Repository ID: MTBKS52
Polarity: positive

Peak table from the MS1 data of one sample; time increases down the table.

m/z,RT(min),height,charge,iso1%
588.549,17.58,3.8e1,-,-
170.102,17.58,1.3e1,-,-
331.208,17.58,1.1e1,-,-
717.551,17.58,7.1e0,-,-
568.569,17.59,3.9e1,-,-
572.514,17.59,2.3e1,-,-
406.329,17.59,1.6e1,-,-
776.785,17.59,9.6e0,-,-
595.605,17.60,3.2e1,-,-
326.877,17.60,2.3e1,-,-
465.428,17.60,9.1e0,-,-
744.708,17.61,2.3e1,-,-
477.412,17.61,8.1e0,-,-
579.548,17.61,3.9e1,-,-
614.573,17.61,2.6e1,-,-
116.109,17.61,1.2e1,-,-
663.473,17.61,1.1e1,-,-
141.143,17.62,3.4e1,-,-
698.643,17.62,3.3e1,-,-
651.655,17.62,3.1e1,-,-
699.631,17.62,1.9e1,-,-
545.484,17.62,1.7e1,-,-
506.479,17.62,1.6e1,-,-
838.838,17.63,3.1e1,-,-
710.679,17.64,3.8e1,-,-
684.642,17.64,3.2e1,-,-
530.849,17.64,2.9e1,-,-
547.504,17.64,2.3e1,-,-
462.870,17.64,2.0e1,-,-
741.881,17.64,1.9e1,-,-
124.089,17.65,1.5e1,-,-
490.428,17.65,9.1e0,-,-
736.724,17.66,3.7e1,-,-
640.590,17.66,3.4e1,-,-
737.730,17.66,3.1e1,-,-
401.945,17.66,2.9e1,-,-
938.778,17.66,2.2e1,-,-
617.571,17.66,3.9e1,-,-
633.602,17.66,3.9e1,-,-
565.548,17.66,3.9e1,-,-
628.576,17.66,3.6e1,-,-
561.514,17.66,2.7e1,-,-
512.517,17.66,2.4e1,-,-
1006.729,17.66,1.6e1,-,-
509.472,17.66,1.2e1,-,-
673.629,17.67,4.1e1,-,-
588.530,17.67,4.1e1,-,-
656.604,17.67,3.8e1,-,-
534.502,17.67,2.5e1,-,-
673.897,17.67,2.1e1,-,-
481.442,17.67,1.2e1,-,-
629.577,17.68,3.3e1,-,-
129.991,17.68,2.9e1,-,-
326.882,17.68,2.4e1,-,-
685.641,17.69,3.4e1,-,-
744.689,17.69,2.8e1,-,-
464.410,17.69,9.1e0,-,-
631.592,17.70,4.0e1,-,-
684.648,17.70,3.7e1,-,-
539.531,17.70,3.2e1,-,-
547.489,17.70,2.9e1,-,-
586.520,17.70,2.5e1,-,-
304.983,17.70,2.1e1,-,-
532.475,17.70,2.1e1,-,-
530.464,17.70,1.9e1,-,-
250.182,17.70,1.3e1,-,-
526.528,17.71,3.6e1,-,-
790.759,17.71,1.2e1,-,-
589.540,17.72,4.3e1,-,-
766.734,17.72,2.3e1,-,-
511.490,17.72,2.2e1,-,-
406.334,17.72,1.5e1,-,-
515.423,17.72,1.3e1,-,-
431.917,17.72,8.1e0,-,-
670.623,17.72,3.9e1,-,-
642.590,17.72,3.8e1,-,-
714.685,17.72,3.3e1,-,-
612.550,17.72,3.1e1,-,-
625.635,17.72,3.1e1,-,-
659.619,17.73,3.8e1,-,-
685.622,17.73,3.0e1,-,-
703.676,17.73,2.9e1,-,-
556.588,17.73,2.5e1,-,-
527.537,17.73,1.7e1,-,-
574.525,17.74,4.1e1,-,-
562.544,17.74,4.1e1,-,-
551.528,17.74,3.4e1,-,-
643.586,17.74,3.4e1,-,-
724.708,17.74,2.7e1,-,-
517.453,17.74,1.9e1,-,-
505.462,17.74,1.5e1,-,-
227.966,17.74,1.1e1,-,-
478.435,17.74,9.1e0,-,-
657.604,17.75,3.3e1,-,-
537.519,17.75,3.3e1,-,-
523.495,17.75,2.9e1,-,-
520.490,17.75,2.8e1,-,-
583.582,17.75,2.6e1,-,-
510.494,17.75,2.6e1,-,-
545.480,17.75,2.3e1,-,-
331.216,17.75,1.7e1,-,-
569.862,17.75,1.2e1,-,-
645.611,17.76,3.9e1,-,-
557.477,17.76,2.4e1,-,-
571.501,17.76,2.3e1,-,-
519.457,17.76,2.1e1,-,-
902.713,17.76,1.8e1,-,-
500.515,17.76,1.6e1,-,-
700.667,17.77,3.9e1,-,-
706.707,17.77,3.9e1,-,-
571.488,17.77,2.1e1,-,-
675.649,17.77,4.3e1,-,-
563.525,17.77,3.7e1,-,-
273.168,17.77,3.6e1,-,-
496.480,17.77,2.8e1,-,-
612.662,17.77,1.8e1,-,-
599.540,17.78,3.0e1,-,-
736.740,17.78,1.9e1,-,-
575.531,17.79,4.2e1,-,-
683.634,17.79,3.2e1,-,-
726.672,17.79,3.1e1,-,-
697.659,17.80,3.5e1,-,-
109.965,17.82,3.4e1,-,-
376.801,17.82,3.3e1,-,-
178.998,17.83,3.4e1,-,-
268.881,17.83,1.8e1,-,-
368.807,17.83,1.5e1,-,-
112.964,17.84,3.9e1,-,-
446.719,17.84,2.7e1,-,-
163.993,17.84,2.4e1,-,-
126.969,17.86,2.6e1,-,-
139.470,17.87,2.1e1,-,-
487.738,17.87,1.9e1,-,-
434.723,17.87,1.8e1,-,-
354.838,17.88,3.7e1,-,-
300.907,17.88,2.6e1,-,-
312.824,17.88,2.3e1,-,-
102.093,17.88,1.6e1,-,-
143.925,17.88,1.2e1,-,-
393.789,17.88,1.1e1,-,-
145.932,17.89,3.0e1,-,-
294.867,17.89,2.7e1,-,-
124.964,17.90,1.5e1,-,-
156.967,17.91,2.9e1,-,-
463.712,17.91,1.5e1,-,-
170.980,17.91,1.0e1,-,-
330.811,17.91,1.0e1,-,-
126.964,17.92,2.4e1,-,-
262.863,17.92,2.4e1,-,-
100.511,17.93,2.7e1,-,-
421.811,17.93,2.2e1,-,-
537.719,17.93,1.3e1,-,-
122.970,17.93,9.1e0,-,-
153.958,17.94,2.1e1,-,-
224.989,17.94,4.1e0,-,-
494.822,17.94,3.4e1,-,-
144.985,17.94,2.6e1,-,-
136.463,17.94,1.3e1,-,-
116.973,17.94,5.1e0,-,-
110.523,17.95,3.6e1,-,-
256.900,17.95,3.0e1,-,-
257.886,17.95,1.5e1,-,-
206.435,17.95,1.2e1,-,-
319.337,17.95,6.1e0,-,-
304.896,17.96,3.9e1,-,-
480.728,17.96,2.3e1,-,-
300.898,17.96,2.3e1,-,-
158.006,17.96,2.0e1,-,-
109.024,17.96,1.8e1,-,-
305.910,17.96,1.5e1,-,-
404.811,17.96,1.5e1,-,-
244.379,17.96,6.1e0,-,-
217.864,17.97,2.0e1,-,-
533.724,17.97,5.1e0,-,-
144.990,17.98,2.3e1,-,-
597.664,17.98,1.8e1,-,-
102.508,17.98,6.1e0,-,-
129.959,17.99,1.5e1,-,-
148.473,17.99,1.5e1,-,-
171.997,17.99,4.3e1,-,-
263.875,17.99,4.3e1,-,-
421.793,17.99,1.6e1,-,-
125.471,17.99,1.2e1,-,-
172.965,17.99,1.2e1,-,-
488.725,17.99,8.1e0,-,-
138.997,18.01,2.2e1,-,-
151.958,18.01,1.3e1,-,-
115.969,18.02,3.4e1,-,-
480.722,18.02,2.7e1,-,-
131.935,18.02,1.4e1,-,-
176.970,18.02,1.2e1,-,-
478.724,18.02,9.1e0,-,-
127.458,18.03,2.0e1,-,-
136.465,18.03,1.5e1,-,-
316.800,18.03,8.1e0,-,-
225.889,18.03,6.1e0,-,-
374.803,18.03,5.1e0,-,-
111.521,18.04,1.6e1,-,-
276.325,18.04,6.1e0,-,-
126.960,18.05,1.3e1,-,-
